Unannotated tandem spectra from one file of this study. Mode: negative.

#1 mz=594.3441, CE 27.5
> 30 %	61.988
10–30 %	474.279
≤ 10 %	133.944,135.045,163.113,298.156,355.226,516.326,531.350

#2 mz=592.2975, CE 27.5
> 30 %	61.988,121.030
10–30 %	209.045
≤ 10 %	78.959,80.965,123.009,125.024,151.003,169.014,288.088

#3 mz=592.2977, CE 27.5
> 30 %	61.988
≤ 10 %	80.965

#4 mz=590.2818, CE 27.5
> 30 %	61.988

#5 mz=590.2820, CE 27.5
> 30 %	61.988
≤ 10 %	125.025

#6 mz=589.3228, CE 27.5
> 30 %	75.009
≤ 10 %	72.993

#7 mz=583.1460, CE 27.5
> 30 %	61.988,125.024,169.014
≤ 10 %	57.034,69.035,97.030,107.014,126.028,170.018,583.146

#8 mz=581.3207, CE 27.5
> 30 %	61.988
≤ 10 %	279.232,504.311

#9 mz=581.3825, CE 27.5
> 30 %	69.699
10–30 %	56.537,61.988,62.910,74.223,80.258,98.206,106.780,134.388

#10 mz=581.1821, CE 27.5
> 30 %	78.959,115.921,116.929,179.892,196.895,581.182
10–30 %	152.996,178.884,180.900,236.926

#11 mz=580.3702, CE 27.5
> 30 %	61.988
10–30 %	80.965
≤ 10 %	71.008,71.014,79.957,94.981,148.991,152.986,164.986,225.007

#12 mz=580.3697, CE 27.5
> 30 %	61.988
≤ 10 %	80.965

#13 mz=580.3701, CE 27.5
> 30 %	61.988

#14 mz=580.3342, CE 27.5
> 30 %	61.988
10–30 %	80.965
≤ 10 %	71.014,79.957,85.030,94.981,148.992,152.986,164.987,225.008

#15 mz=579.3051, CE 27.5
> 30 %	61.988
≤ 10 %	277.217,502.296

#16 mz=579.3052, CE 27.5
> 30 %	61.988
≤ 10 %	277.217

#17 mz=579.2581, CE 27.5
> 30 %	59.014,61.988,78.959,125.025,169.014,300.028,307.193,521.252,579.253
10–30 %	204.095

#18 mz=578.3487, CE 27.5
> 30 %	61.988,70.036
10–30 %	339.233,515.351
≤ 10 %	73.020,97.883,163.113,408.448,431.793

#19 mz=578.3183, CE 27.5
> 30 %	61.988,80.965
10–30 %	225.007
≤ 10 %	71.014,78.986,79.957,94.981,148.991,152.986,164.986

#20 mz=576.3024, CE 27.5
> 30 %	61.988
≤ 10 %	78.959,80.965

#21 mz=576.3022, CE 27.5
> 30 %	61.988
≤ 10 %	80.965,379.285

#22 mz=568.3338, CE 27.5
> 30 %	61.988
≤ 10 %	59.014,125.024,169.014

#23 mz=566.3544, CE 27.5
> 30 %	61.988
≤ 10 %	281.249,481.258

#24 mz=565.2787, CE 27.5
> 30 %	61.000,61.988,80.053,125.024,208.030,213.227,257.240,361.445,363.748

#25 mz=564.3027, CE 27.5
> 30 %	61.988
≤ 10 %	59.014,78.959,125.025,152.996,169.014

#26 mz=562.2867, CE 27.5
> 30 %	61.988
≤ 10 %	98.198

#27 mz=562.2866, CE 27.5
> 30 %	61.988

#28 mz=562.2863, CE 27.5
> 30 %	61.988
≤ 10 %	59.014,83.014,101.024,125.025,185.117,246.194,289.181,290.184,308.195

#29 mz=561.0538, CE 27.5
> 30 %	96.960
≤ 10 %	79.957,271.025,316.022,463.088

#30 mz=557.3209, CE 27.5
> 30 %	61.988
≤ 10 %	255.233,480.310

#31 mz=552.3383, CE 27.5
> 30 %	61.988
≤ 10 %	80.965,94.980,125.024,152.941,225.006,278.219

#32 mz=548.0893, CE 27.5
> 30 %	125.024,169.014,485.094
≤ 10 %	96.960,107.014,123.009,151.003,170.017,315.072,486.096

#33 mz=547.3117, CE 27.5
> 30 %	373.259
10–30 %	173.045,547.315
≤ 10 %	59.013,85.028,185.118,215.129,343.249,374.262,484.190

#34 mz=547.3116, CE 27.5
> 30 %	373.259
10–30 %	173.045,215.129,547.315
≤ 10 %	59.013,155.035,185.119,343.249,374.263,484.190

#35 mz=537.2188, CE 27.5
> 30 %	59.014,211.025,271.046,537.216
10–30 %	71.014,85.030,113.024,125.024,169.014,331.067

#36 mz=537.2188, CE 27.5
> 30 %	59.014,271.046,537.216
10–30 %	71.014,85.030,113.024,125.024,169.014,211.025,249.062

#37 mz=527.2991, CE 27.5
> 30 %	241.083,253.092,255.228,268.167,291.197,359.038

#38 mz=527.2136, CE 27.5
> 30 %	125.025,527.218
10–30 %	59.014,123.009,151.004,169.014,271.046
≤ 10 %	61.988,71.014,483.187

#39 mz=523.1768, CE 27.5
> 30 %	78.959,179.892,193.908,196.895,523.177
10–30 %	99.926,115.921,116.929,178.884,194.916

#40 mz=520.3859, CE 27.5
> 30 %	61.988,96.960,113.089,224.922,270.079,331.957,336.840,344.172,344.884,479.007

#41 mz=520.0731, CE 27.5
> 30 %	125.024,169.014
≤ 10 %	61.988,96.960,126.028,137.024,161.024,170.018,305.067,457.078

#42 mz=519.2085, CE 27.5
> 30 %	59.014,85.029,113.024,519.203
10–30 %	71.014,72.993,75.009,99.009,387.238,501.198

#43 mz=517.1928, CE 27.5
> 30 %	59.014,71.014,75.009,85.030,99.045,113.025,249.061,267.072
10–30 %	99.009,349.114

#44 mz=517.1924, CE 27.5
> 30 %	59.014,85.029,113.024,249.061,267.072,517.188
10–30 %	71.014,75.009,87.009,99.045

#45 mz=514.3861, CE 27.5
> 30 %	61.988
≤ 10 %	95.985,100.097,122.011

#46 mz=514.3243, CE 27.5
> 30 %	61.988
≤ 10 %	454.337

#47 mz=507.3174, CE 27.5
> 30 %	375.275
10–30 %	507.319
≤ 10 %	59.013,121.030,125.024,169.014,329.233,357.264,373.259,376.278

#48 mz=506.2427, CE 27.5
> 30 %	94.070,96.960,166.847

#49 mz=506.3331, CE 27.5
> 30 %	61.988
≤ 10 %	66.044,75.931,96.960,152.996,185.021,324.177

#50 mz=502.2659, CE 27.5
> 30 %	61.988

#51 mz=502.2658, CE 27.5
> 30 %	61.988

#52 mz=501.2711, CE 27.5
> 30 %	59.014
≤ 10 %	61.988,71.014,73.030,89.024,101.025,123.009,125.024,169.014,207.082

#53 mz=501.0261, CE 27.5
> 30 %	59.014,201.025,217.003,359.014
10–30 %	174.992
≤ 10 %	157.036,202.027,218.006,343.037,360.017

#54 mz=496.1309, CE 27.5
> 30 %	169.014,433.135
10–30 %	123.009,125.025,151.004,344.070
≤ 10 %	170.017,191.057,343.067,434.138

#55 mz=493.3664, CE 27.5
> 30 %	71.543,109.185,146.712,396.825

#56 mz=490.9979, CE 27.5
> 30 %	61.988,206.974
10–30 %	204.000
≤ 10 %	59.014,203.023,205.001,205.997,347.010,348.009,348.987

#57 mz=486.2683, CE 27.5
> 30 %	88.040,337.217
10–30 %	338.221,486.268
≤ 10 %	147.082,149.097,163.113,187.113,280.145,309.223

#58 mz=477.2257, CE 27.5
> 30 %	78.959,167.012,223.134,291.196
10–30 %	110.985,111.082,185.021,195.138,292.200,391.151

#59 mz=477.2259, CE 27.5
> 30 %	291.197
10–30 %	78.959,110.985,185.022,195.139,223.134,292.200
≤ 10 %	111.082,167.011,391.153

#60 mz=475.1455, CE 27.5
> 30 %	125.024,169.014,211.025,271.046,475.139
10–30 %	59.014,71.014,96.960,180.043,438.987

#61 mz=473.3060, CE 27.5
> 30 %	149.097,473.301
10–30 %	121.066,205.159,311.202,323.202
≤ 10 %	150.101,163.113,297.187,457.252

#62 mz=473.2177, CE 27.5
> 30 %	59.014
≤ 10 %	60.017,61.988,125.025,135.045,139.002,169.014,199.772,225.280,393.920

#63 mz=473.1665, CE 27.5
> 30 %	59.014,473.163
10–30 %	71.014,85.030,113.024,125.024,169.014,179.108,249.062,429.175

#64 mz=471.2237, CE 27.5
> 30 %	59.014
≤ 10 %	61.988,71.014,85.030,96.960,101.024,113.025,125.024,130.087,169.014

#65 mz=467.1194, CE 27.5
> 30 %	123.045,125.024,153.056,169.014,313.057
10–30 %	107.014,108.022,123.009,152.012,423.090

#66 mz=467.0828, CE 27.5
> 30 %	125.024,153.019,169.014,233.045,313.057
10–30 %	61.988,107.014,151.004,190.027
≤ 10 %	59.014

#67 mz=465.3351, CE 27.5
> 30 %	57.502,57.767,96.960,98.199,115.555,246.978

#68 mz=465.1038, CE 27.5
> 30 %	125.024,169.014,421.114,465.100
10–30 %	59.014,107.050,123.009,151.004,271.046,303.051

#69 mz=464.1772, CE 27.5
> 30 %	61.988
10–30 %	59.014,317.026
≤ 10 %	71.014,101.025,125.025,271.025,272.028,288.025,316.022

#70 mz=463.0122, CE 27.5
> 30 %	59.014,217.003
10–30 %	174.992,299.006,316.023
≤ 10 %	218.006,271.025,287.019,301.034,317.028

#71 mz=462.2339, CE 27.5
> 30 %	61.988,316.022
10–30 %	271.024,287.019,317.030
≤ 10 %	151.004,214.028,270.017,300.028,301.036

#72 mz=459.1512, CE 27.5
> 30 %	59.014,145.087,307.140,459.146
10–30 %	71.014,89.024,99.082,101.024,125.025,169.014

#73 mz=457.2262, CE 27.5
> 30 %	115.921
≤ 10 %	78.006,99.926,116.928,169.014,172.954,177.805,194.972,457.227

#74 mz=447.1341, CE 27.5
> 30 %	78.959,447.136
10–30 %	149.001,152.996,300.027,301.035
≤ 10 %	59.014,96.969,255.029,271.025

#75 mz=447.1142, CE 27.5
> 30 %	59.014,125.025,169.014,211.025,271.046,295.103,447.111
10–30 %	71.014,89.024,168.006

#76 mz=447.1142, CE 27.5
> 30 %	169.014,211.025,271.046,447.112
10–30 %	59.014,71.014,108.022,125.024,152.012,295.103

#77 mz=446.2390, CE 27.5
> 30 %	78.959,152.996
10–30 %	59.014,61.988,149.001,300.027
≤ 10 %	96.970,255.029,271.024,301.035

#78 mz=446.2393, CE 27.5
> 30 %	78.959,152.996
10–30 %	59.014,61.988,149.001,271.025,300.028,301.036
≤ 10 %	96.969,255.030

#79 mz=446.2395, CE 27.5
> 30 %	78.959,152.996
10–30 %	300.027
≤ 10 %	59.014,61.988,96.970,171.006,255.031,271.025,301.036

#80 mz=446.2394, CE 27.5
> 30 %	59.014,61.988,271.025,300.028,301.034
10–30 %	71.100,72.953,151.004,161.025,255.030

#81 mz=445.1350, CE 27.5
> 30 %	71.014,75.009,85.029,113.024,445.141
10–30 %	59.014,99.009,101.024,125.024,169.014

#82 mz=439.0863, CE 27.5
> 30 %	78.959,96.970
10–30 %	96.960
≤ 10 %	125.024,135.030,169.014,287.040,439.087

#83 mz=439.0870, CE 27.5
> 30 %	78.959,96.970
10–30 %	96.960
≤ 10 %	439.085

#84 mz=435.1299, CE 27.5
> 30 %	107.050,151.040,229.087,273.077
10–30 %	121.030,122.038,125.025,149.996,168.007,341.066

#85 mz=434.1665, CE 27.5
> 30 %	61.988
10–30 %	59.014,96.960
≤ 10 %	71.014,101.025,125.024,169.014,197.118,198.122,288.027

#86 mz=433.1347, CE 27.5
> 30 %	169.014,433.129
10–30 %	59.014,71.014,123.009,125.024,151.004
≤ 10 %	85.030,89.024,101.025

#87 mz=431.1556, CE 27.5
> 30 %	125.024,169.014,211.025,271.046,431.159
10–30 %	59.014,123.009,151.004,168.006,209.045

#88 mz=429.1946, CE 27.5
> 30 %	115.921
≤ 10 %	99.926,100.934,116.921,116.929,132.924,172.955,429.195

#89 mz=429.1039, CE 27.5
> 30 %	125.025,169.014,385.114,429.100
10–30 %	59.014,71.014,123.009,151.004,168.007,271.045

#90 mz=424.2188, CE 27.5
> 30 %	59.014
10–30 %	61.988
≤ 10 %	71.014

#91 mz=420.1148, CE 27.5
> 30 %	61.988
10–30 %	96.960
≤ 10 %	59.014,71.014,125.025,130.087,195.067,214.060,313.084,340.213

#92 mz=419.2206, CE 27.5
> 30 %	54.970,59.014,61.988,79.024,80.974,88.988,96.960,346.140

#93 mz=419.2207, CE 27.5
> 30 %	59.014,60.018,63.051,291.200

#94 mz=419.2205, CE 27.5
> 30 %	55.057,59.014,61.988,94.915,96.960,105.931,131.099,214.095,288.708

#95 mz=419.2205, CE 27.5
> 30 %	59.014,61.988,180.817,329.170,413.496

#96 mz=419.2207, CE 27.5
> 30 %	59.014,60.018,63.051,291.200

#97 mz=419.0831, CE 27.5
> 30 %	59.014,71.014,85.030,113.024,125.025,169.014,267.072,419.081
10–30 %	89.024,151.003

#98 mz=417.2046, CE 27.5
> 30 %	54.954,58.066,59.014,61.988,71.014,79.957,96.960

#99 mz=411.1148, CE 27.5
> 30 %	59.014,71.014,101.024,113.024,249.061,267.072,411.112
10–30 %	85.029,99.045,393.104

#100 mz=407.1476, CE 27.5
> 30 %	59.014,61.988,79.958,96.960,169.015,171.102,321.937
10–30 %	167.036

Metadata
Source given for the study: Calliandra haematocephala
Instrument: Q Exactive
Data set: Reference metabolome of Calliandra haematocephala, several tissues, redundant spectra removed
